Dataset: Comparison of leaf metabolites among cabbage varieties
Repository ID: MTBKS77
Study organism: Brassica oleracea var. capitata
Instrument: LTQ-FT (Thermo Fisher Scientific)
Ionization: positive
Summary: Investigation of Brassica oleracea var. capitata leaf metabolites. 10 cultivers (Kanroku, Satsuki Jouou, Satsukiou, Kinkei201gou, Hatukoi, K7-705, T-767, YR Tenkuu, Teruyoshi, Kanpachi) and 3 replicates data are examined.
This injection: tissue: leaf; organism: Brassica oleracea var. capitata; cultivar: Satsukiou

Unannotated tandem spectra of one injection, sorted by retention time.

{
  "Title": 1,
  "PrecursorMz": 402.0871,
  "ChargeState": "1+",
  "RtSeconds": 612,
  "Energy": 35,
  "peak_list": [[151.1872,375],[164.1602,118],[173.1517,176],[209.9127,306],[241.2131,98],[309.9692,168],[383.8438,1000],[393.2336,878]]
}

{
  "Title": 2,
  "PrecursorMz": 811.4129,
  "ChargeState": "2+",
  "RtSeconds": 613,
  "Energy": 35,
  "peak_list": [[666.1005,108],[680.1045,497],[681.0029,103],[722.7527,158],[736.5886,1000],[737.3888,150],[788.2115,193],[793.5587,58],[1065.5278,68],[1164.5217,146],[1165.5885,101],[1221.5876,62]]
}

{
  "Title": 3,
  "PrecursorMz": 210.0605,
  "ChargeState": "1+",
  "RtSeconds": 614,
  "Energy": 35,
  "peak_list": [[175.0655,62],[192.9282,1000]]
}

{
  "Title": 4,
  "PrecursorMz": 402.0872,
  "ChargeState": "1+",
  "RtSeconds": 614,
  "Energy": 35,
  "peak_list": [[173.1345,195],[210.0384,386],[211.0387,244],[241.9334,118],[311.1774,710],[347.1328,88],[359.2640,68],[384.0659,1000],[386.1996,589],[393.2903,287]]
}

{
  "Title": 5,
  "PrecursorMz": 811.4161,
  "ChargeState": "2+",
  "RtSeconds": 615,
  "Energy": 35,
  "peak_list": [[666.0580,140],[679.7854,263],[680.5037,300],[722.6810,109],[727.7685,41],[736.6164,1000],[737.4675,172],[788.1669,177],[789.0280,48],[793.6332,71],[801.8347,54],[1065.4652,67],[1066.3956,52],[1164.5398,163],[1165.5530,129],[1221.5906,64],[1222.5471,45]]
}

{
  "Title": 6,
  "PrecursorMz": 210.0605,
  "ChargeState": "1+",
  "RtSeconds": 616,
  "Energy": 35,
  "peak_list": [[175.0013,58],[192.9211,1000]]
}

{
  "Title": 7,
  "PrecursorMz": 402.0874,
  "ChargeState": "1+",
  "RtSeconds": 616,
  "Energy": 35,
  "peak_list": [[210.0658,159],[286.2297,1000],[344.1519,796],[356.1819,252],[384.0026,710],[387.1709,372]]
}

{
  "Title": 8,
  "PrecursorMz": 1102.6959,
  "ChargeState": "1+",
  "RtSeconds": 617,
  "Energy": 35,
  "peak_list": [[339.1563,84],[485.2849,182],[486.2490,149],[487.2480,41],[504.2251,55],[598.3705,42],[607.2639,101],[647.3002,352],[648.3769,183],[665.2449,1000],[666.2351,627],[891.4373,55],[892.3396,150],[893.3392,49],[970.4996,52],[971.4712,58],[1043.4229,122],[1044.4218,165],[1083.6665,144],[1084.6682,263]]
}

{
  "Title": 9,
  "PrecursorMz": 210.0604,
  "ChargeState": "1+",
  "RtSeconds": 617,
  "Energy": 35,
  "peak_list": [[175.0598,63],[192.8831,1000]]
}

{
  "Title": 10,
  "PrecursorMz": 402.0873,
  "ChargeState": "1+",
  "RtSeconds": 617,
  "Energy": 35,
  "peak_list": [[188.1750,985],[285.9674,1000],[338.2444,646],[359.2273,507],[374.7875,581],[384.2583,352],[385.8974,533]]
}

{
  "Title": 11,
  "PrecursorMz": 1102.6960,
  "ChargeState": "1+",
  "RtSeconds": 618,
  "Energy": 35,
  "peak_list": [[338.9915,72],[485.2693,225],[486.2339,220],[504.2730,52],[607.2676,85],[608.2732,59],[647.2306,322],[648.2606,180],[665.3002,1000],[666.3549,556],[745.3611,45],[891.4176,89],[892.4028,110],[893.3831,54],[970.4351,43],[971.5562,44],[989.4043,54],[1043.3975,117],[1044.3794,163],[1074.5425,47],[1083.5897,237],[1084.6692,257]]
}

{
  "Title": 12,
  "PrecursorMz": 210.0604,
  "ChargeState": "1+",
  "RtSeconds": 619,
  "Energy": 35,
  "peak_list": [[174.9340,54],[192.9286,1000]]
}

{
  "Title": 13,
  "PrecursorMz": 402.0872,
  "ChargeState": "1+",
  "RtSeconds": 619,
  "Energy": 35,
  "peak_list": [[210.0808,225],[254.1914,124],[273.1498,582],[282.0896,354],[285.7809,181],[297.0220,1000],[311.1678,138],[314.0880,313],[346.1853,524],[366.1298,956],[383.9330,522]]
}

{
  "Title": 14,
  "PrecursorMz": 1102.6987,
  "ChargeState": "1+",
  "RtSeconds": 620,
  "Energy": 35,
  "peak_list": [[339.1678,44],[391.2892,46],[485.2912,238],[486.3366,172],[504.2817,49],[607.2942,67],[608.3490,84],[632.3679,41],[647.2432,283],[648.3179,225],[665.2318,1000],[666.3854,695],[891.3573,65],[892.4486,92],[893.3771,73],[971.2024,120],[1043.4137,40],[1044.4143,248],[1083.5414,123],[1084.5728,410]]
}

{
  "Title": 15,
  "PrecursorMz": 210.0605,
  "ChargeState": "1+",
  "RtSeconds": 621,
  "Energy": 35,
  "peak_list": [[175.0654,64],[192.9090,1000]]
}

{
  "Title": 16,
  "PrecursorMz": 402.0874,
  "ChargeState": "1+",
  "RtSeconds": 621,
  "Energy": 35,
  "peak_list": [[273.2693,390],[278.2564,150],[305.1337,121],[312.2427,904],[378.7251,1000],[384.2558,625]]
}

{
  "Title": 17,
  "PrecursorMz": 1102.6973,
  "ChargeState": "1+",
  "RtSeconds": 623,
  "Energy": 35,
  "peak_list": [[339.1888,70],[485.2771,211],[486.2578,191],[487.2814,45],[607.3158,107],[632.5723,63],[647.2178,318],[648.2432,171],[665.2766,1000],[666.3629,625],[875.4896,48],[891.2373,72],[892.0576,77],[892.6925,77],[970.5144,40],[971.3917,64],[989.4919,46],[1043.4230,153],[1044.3846,170],[1083.5662,198],[1084.5938,319]]
}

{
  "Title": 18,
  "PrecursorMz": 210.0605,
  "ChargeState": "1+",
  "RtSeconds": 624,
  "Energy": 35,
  "peak_list": [[175.0800,60],[192.9029,1000]]
}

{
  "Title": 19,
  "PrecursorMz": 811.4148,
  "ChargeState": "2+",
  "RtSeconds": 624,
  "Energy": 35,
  "peak_list": [[665.8129,62],[666.4514,92],[680.0670,499],[680.9813,99],[722.6037,113],[727.7327,43],[736.6023,1000],[737.4693,196],[788.1761,167],[789.1105,44],[793.0922,51],[801.7941,56],[1065.4572,65],[1066.5210,53],[1164.5168,153],[1165.5995,101],[1221.5239,55],[1222.5540,46]]
}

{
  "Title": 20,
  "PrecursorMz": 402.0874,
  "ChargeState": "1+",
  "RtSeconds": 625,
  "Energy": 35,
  "peak_list": [[163.1589,240],[186.8232,221],[251.1887,208],[273.1501,182],[285.8280,134],[287.1993,267],[312.0687,247],[342.2477,1000],[343.1267,228],[365.9427,393],[370.2231,377],[374.2329,215],[383.9493,412],[393.1413,666]]
}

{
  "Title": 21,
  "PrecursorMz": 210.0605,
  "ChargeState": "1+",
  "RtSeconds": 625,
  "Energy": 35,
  "peak_list": [[175.0333,64],[192.9387,1000]]
}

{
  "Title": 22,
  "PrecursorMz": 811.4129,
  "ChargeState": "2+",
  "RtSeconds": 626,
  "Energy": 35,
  "peak_list": [[665.8500,62],[666.5200,102],[679.8130,249],[680.4899,323],[722.3646,72],[723.0746,84],[727.6633,49],[736.6309,1000],[737.4344,191],[788.1326,169],[788.9555,51],[793.0521,74],[794.0211,55],[801.7212,45],[1065.4612,66],[1066.4939,50],[1164.5757,160],[1165.6072,128],[1166.5940,49],[1221.6066,54],[1222.6049,55]]
}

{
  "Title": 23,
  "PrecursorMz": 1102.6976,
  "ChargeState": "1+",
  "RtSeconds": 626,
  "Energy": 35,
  "peak_list": [[339.2593,87],[391.2848,50],[485.2991,240],[486.2862,175],[487.2670,56],[514.3026,43],[607.2108,85],[608.2246,42],[632.3654,40],[647.2941,293],[648.4177,198],[665.2328,1000],[666.2125,628],[891.4280,85],[892.4233,138],[893.3718,51],[988.4983,49],[1043.3621,118],[1044.3406,78],[1083.6976,204],[1084.5808,233]]
}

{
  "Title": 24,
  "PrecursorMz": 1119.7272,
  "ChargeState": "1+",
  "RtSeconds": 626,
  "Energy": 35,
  "peak_list": [[676.1025,1000]]
}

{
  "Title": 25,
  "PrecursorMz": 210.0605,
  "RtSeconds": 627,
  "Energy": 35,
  "peak_list": [[175.0962,57],[192.9261,1000]]
}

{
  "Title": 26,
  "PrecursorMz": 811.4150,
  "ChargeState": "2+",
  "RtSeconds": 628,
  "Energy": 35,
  "peak_list": [[666.1302,136],[680.1122,425],[680.9352,121],[722.6631,114],[727.8085,56],[736.6247,1000],[737.4764,244],[788.1412,162],[793.7066,71],[801.7558,45],[1065.5220,75],[1066.5181,59],[1164.6228,135],[1165.6371,113],[1221.6178,55],[1222.6355,50]]
}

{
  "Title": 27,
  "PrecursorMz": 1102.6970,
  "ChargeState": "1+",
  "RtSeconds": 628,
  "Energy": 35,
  "peak_list": [[339.1910,50],[485.2997,191],[486.2589,145],[504.1346,47],[598.4832,49],[607.2663,80],[647.2530,238],[648.2951,142],[665.2859,1000],[666.3405,427],[891.3838,58],[892.3798,117],[970.4647,43],[1043.4631,164],[1044.4724,114],[1083.5271,223],[1084.5568,272]]
}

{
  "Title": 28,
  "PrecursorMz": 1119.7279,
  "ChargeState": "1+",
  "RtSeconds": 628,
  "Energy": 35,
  "peak_list": [[1005.6208,1000],[1091.7983,855]]
}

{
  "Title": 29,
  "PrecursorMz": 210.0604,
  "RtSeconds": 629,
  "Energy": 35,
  "peak_list": [[175.0515,61],[192.9433,1000]]
}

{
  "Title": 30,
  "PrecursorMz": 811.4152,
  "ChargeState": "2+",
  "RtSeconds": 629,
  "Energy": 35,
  "peak_list": [[666.1075,108],[680.1530,447],[680.9658,103],[722.3906,46],[722.9944,109],[736.7316,1000],[737.5123,177],[787.7780,43],[788.4949,141],[794.0742,64],[1065.5596,56],[1066.5487,52],[1164.4697,119],[1165.5566,140],[1166.6865,40],[1221.5757,62],[1222.6187,60]]
}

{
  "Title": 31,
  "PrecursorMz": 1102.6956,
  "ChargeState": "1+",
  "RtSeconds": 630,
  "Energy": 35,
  "peak_list": [[339.1694,75],[485.2769,238],[486.2416,230],[487.3486,52],[504.2835,69],[607.3109,126],[608.4286,71],[647.3184,281],[648.2401,230],[665.2219,983],[666.2596,1000],[746.4057,46],[834.4055,54],[891.5619,67],[892.4114,122],[893.3796,73],[971.7228,53],[989.4102,54],[1043.4004,133],[1044.4625,175],[1083.5369,194],[1084.5618,431]]
}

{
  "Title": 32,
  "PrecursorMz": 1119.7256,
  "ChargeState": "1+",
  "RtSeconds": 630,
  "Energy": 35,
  "peak_list": [[959.1725,268],[1005.6355,1000],[1077.9778,387]]
}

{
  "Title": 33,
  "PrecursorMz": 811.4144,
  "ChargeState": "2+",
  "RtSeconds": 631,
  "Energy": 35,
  "peak_list": [[666.1519,115],[680.0938,466],[680.9337,67],[722.5901,112],[727.6934,52],[736.5890,1000],[737.4583,193],[787.8231,82],[788.5152,106],[793.1141,70],[794.0468,59],[801.7355,51],[1065.4604,71],[1066.5059,49],[1164.5363,156],[1165.5327,97],[1221.6056,64],[1222.6270,44]]
}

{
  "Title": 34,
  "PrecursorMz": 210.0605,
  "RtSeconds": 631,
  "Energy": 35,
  "peak_list": [[175.0268,67],[192.9205,1000]]
}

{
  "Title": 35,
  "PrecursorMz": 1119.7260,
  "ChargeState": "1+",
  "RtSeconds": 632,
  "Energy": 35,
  "peak_list": [[521.0304,652],[1087.5900,1000]]
}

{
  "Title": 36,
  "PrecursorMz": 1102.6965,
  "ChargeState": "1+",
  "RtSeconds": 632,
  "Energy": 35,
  "peak_list": [[339.1139,74],[485.3123,312],[486.2876,283],[487.1702,54],[598.1831,58],[607.2415,111],[608.3363,86],[632.3190,83],[647.3385,347],[648.3055,253],[665.2651,1000],[666.3425,934],[834.4877,61],[892.4198,112],[893.2155,55],[970.5662,68],[971.5076,98],[989.5043,56],[1043.3545,85],[1044.4133,360],[1083.8259,207],[1084.6266,471]]
}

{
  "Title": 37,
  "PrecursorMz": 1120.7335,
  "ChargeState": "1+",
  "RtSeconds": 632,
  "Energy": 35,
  "peak_list": [[357.2233,62],[645.8384,184],[670.5971,80],[727.9501,288],[738.7994,90],[778.1749,329],[789.9933,116],[808.9282,43],[841.8918,51],[858.0321,137],[876.0281,98],[878.0756,147],[890.2032,436],[990.0631,1000],[1007.9773,101],[1008.9062,54],[1010.6503,87],[1062.4258,56],[1093.8438,260]]
}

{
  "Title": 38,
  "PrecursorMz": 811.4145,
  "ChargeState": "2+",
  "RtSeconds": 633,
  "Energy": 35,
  "peak_list": [[666.0757,101],[680.1412,516],[681.0209,74],[722.6650,125],[727.7995,61],[736.6003,1000],[737.4898,207],[788.1495,219],[789.1383,52],[793.1032,57],[801.7825,49],[1065.5283,60],[1164.5317,139],[1165.5034,143],[1166.6295,46],[1221.5747,73],[1222.6134,62]]
}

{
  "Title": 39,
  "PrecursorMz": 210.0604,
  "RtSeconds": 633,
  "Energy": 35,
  "peak_list": [[174.9960,59],[192.8900,1000]]
}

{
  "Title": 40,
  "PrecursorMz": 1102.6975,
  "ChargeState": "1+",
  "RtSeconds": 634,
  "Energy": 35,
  "peak_list": [[339.2459,83],[485.2621,203],[486.2678,137],[514.2761,46],[607.2677,137],[608.3217,60],[647.2667,404],[648.2784,172],[665.2856,1000],[666.2875,642],[891.5775,81],[892.4733,80],[971.6429,56],[1043.3953,172],[1044.4689,170],[1083.6755,290],[1084.6249,339]]
}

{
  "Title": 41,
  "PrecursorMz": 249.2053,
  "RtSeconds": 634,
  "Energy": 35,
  "peak_list": [[101.0778,65],[115.0206,267],[117.1281,114],[173.0042,1000],[175.0810,65],[231.0796,88]]
}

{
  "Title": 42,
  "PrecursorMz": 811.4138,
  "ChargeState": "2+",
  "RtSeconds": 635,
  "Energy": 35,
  "peak_list": [[666.0618,148],[666.9640,45],[679.8659,288],[680.4722,356],[722.4078,43],[723.0290,135],[727.7650,51],[736.3515,493],[737.0399,1000],[788.1612,214],[789.1071,76],[793.2390,58],[794.0003,66],[801.7556,66],[1065.5454,79],[1066.6030,67],[1164.5566,180],[1165.6007,166],[1166.6460,57],[1221.5485,81],[1222.5951,95]]
}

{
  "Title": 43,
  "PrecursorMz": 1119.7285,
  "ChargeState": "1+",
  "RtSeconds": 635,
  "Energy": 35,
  "peak_list": [[967.5353,1000],[1073.7844,602]]
}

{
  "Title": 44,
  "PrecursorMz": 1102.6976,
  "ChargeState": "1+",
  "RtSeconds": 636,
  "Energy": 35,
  "peak_list": [[339.2425,59],[485.3347,222],[486.2299,156],[504.3068,50],[607.2939,109],[608.2972,47],[647.2788,312],[648.4173,143],[665.2509,1000],[666.2859,496],[746.3004,41],[875.4476,46],[891.3553,42],[892.4198,121],[893.3972,52],[989.6880,47],[1043.4990,116],[1044.2766,86],[1074.5201,44],[1083.5046,148],[1084.5411,279]]
}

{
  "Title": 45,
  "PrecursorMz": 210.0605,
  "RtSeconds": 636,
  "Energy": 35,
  "peak_list": [[175.0420,58],[192.8907,1000]]
}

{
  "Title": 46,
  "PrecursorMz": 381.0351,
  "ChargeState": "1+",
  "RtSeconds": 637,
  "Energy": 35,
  "peak_list": [[312.0137,309],[313.0572,1000]]
}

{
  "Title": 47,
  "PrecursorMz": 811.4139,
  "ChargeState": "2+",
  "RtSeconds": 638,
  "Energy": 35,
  "peak_list": [[665.7928,50],[666.4021,63],[680.2202,491],[680.8668,94],[722.6386,103],[723.4704,57],[727.8273,60],[736.7529,1000],[737.5355,229],[787.9946,63],[788.6291,145],[793.2811,56],[793.9606,61],[1065.5398,54],[1066.5529,58],[1164.4850,126],[1165.5912,148],[1166.5403,45],[1222.5104,82]]
}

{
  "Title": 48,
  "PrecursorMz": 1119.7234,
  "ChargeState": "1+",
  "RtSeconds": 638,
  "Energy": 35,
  "peak_list": [[1032.1816,1000],[1069.2590,423]]
}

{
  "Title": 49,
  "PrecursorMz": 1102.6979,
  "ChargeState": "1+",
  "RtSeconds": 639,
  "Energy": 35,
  "peak_list": [[339.2136,68],[485.2884,197],[486.3058,161],[504.2273,67],[514.3256,44],[598.3622,63],[607.2594,108],[608.1527,46],[647.2223,238],[648.3151,138],[665.2356,1000],[666.2184,491],[891.4242,52],[892.4192,125],[893.3372,54],[970.6493,62],[971.4884,47],[1043.4070,109],[1044.3328,124],[1083.4971,174],[1084.6875,222]]
}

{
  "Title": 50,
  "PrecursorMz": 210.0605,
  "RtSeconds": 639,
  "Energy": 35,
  "peak_list": [[175.0481,63],[192.8886,1000]]
}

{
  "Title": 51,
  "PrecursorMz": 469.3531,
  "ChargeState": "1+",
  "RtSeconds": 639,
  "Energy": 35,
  "peak_list": [[240.9325,711],[242.2645,531],[273.0807,555],[298.1997,149],[322.3639,136],[334.7213,245],[338.9132,78],[339.7063,519],[353.8253,421],[354.7513,198],[394.0934,523],[408.1133,220],[414.8411,102],[423.2283,357],[425.1537,224],[427.8120,150],[434.2692,782],[438.2106,506],[451.3407,1000],[451.9754,801]]
}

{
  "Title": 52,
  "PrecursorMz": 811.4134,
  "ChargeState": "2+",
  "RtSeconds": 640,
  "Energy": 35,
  "peak_list": [[665.7836,50],[666.5109,107],[680.1810,509],[680.9349,87],[722.6591,147],[723.5190,45],[728.0322,49],[736.6717,1000],[737.4924,260],[788.2597,160],[788.9316,60],[793.5479,110],[1065.5286,49],[1066.5970,53],[1164.5991,142],[1165.5739,136],[1221.5751,59],[1222.6350,43]]
}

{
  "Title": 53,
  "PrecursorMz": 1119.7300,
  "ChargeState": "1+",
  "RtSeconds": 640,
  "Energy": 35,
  "peak_list": [[1092.8903,1000]]
}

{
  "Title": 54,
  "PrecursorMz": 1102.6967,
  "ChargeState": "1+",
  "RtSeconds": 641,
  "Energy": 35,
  "peak_list": [[339.0990,64],[485.2523,226],[486.2141,165],[487.3149,48],[504.2647,49],[607.3407,96],[608.4089,84],[647.3109,345],[648.2994,238],[665.2789,1000],[666.2665,669],[745.3932,74],[891.4476,116],[892.5016,146],[971.4824,57],[1043.7148,152],[1044.5430,185],[1083.5952,184],[1084.5868,375]]
}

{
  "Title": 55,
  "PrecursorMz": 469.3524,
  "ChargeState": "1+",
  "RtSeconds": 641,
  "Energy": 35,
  "peak_list": [[159.0181,155],[207.2201,92],[241.2808,162],[297.0618,242],[307.2601,286],[318.7003,366],[322.0399,267],[338.8791,500],[339.9039,175],[341.0986,115],[357.0732,101],[359.2253,229],[374.7542,61],[377.1398,173],[391.0646,84],[394.1354,449],[395.1567,180],[400.1342,65],[405.4100,57],[408.9539,208],[428.1344,244],[451.0595,1000]]
}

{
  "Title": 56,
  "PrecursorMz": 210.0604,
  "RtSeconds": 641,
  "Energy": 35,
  "peak_list": [[175.0604,52],[192.9108,1000]]
}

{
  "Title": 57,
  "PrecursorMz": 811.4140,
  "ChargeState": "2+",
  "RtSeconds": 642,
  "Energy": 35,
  "peak_list": [[666.0946,105],[680.0254,521],[680.9028,76],[722.6232,148],[736.5994,1000],[737.4617,179],[788.1265,174],[789.0486,60],[793.2881,58],[794.0629,52],[1065.5747,87],[1066.5569,41],[1164.5392,147],[1165.5822,120],[1221.5723,76],[1222.5864,58]]
}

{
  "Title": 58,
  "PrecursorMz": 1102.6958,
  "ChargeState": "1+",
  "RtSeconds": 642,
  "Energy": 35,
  "peak_list": [[339.2114,71],[391.3283,53],[485.3126,259],[486.2541,208],[487.3384,53],[504.2125,51],[607.2283,95],[608.1955,60],[647.3105,321],[648.2587,255],[665.2986,1000],[666.2860,679],[746.4382,53],[891.3114,55],[892.4818,98],[893.4266,47],[971.4495,55],[989.4570,53],[1043.4392,87],[1044.5118,177],[1083.6343,141],[1084.6840,399]]
}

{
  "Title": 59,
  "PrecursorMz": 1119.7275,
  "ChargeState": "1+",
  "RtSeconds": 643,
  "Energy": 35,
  "peak_list": [[718.2013,1000]]
}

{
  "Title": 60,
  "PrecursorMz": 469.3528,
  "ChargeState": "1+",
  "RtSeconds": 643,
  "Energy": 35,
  "peak_list": [[142.8963,40],[222.9821,48],[261.2292,102],[298.2540,52],[335.1331,124],[337.7845,101],[340.1066,163],[359.2441,58],[369.9885,221],[376.0027,106],[377.3528,67],[379.2077,57],[394.0938,102],[407.2570,78],[423.3803,164],[431.1084,221],[433.0111,281],[445.2700,46],[450.9831,1000],[451.6919,81],[453.1236,120]]
}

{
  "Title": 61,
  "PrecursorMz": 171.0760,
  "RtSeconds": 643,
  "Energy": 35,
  "peak_list": [[89.1114,1000],[130.1234,45],[139.0886,143],[143.0991,53],[153.0945,313],[154.1570,55]]
}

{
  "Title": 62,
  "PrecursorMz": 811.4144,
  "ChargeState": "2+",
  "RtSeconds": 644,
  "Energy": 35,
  "peak_list": [[666.2282,154],[667.0094,47],[680.1514,521],[680.8721,129],[722.7914,145],[728.0117,92],[736.6856,1000],[737.4871,277],[788.2698,178],[789.0135,70],[793.1923,43],[794.1334,65],[801.8394,48],[995.4837,45],[1065.5327,57],[1066.5071,49],[1164.5525,140],[1165.5247,168],[1166.6527,58],[1221.5575,55],[1222.6487,72]]
}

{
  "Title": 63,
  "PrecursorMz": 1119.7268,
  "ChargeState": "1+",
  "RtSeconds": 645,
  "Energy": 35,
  "peak_list": [[788.1594,445],[1055.5681,1000]]
}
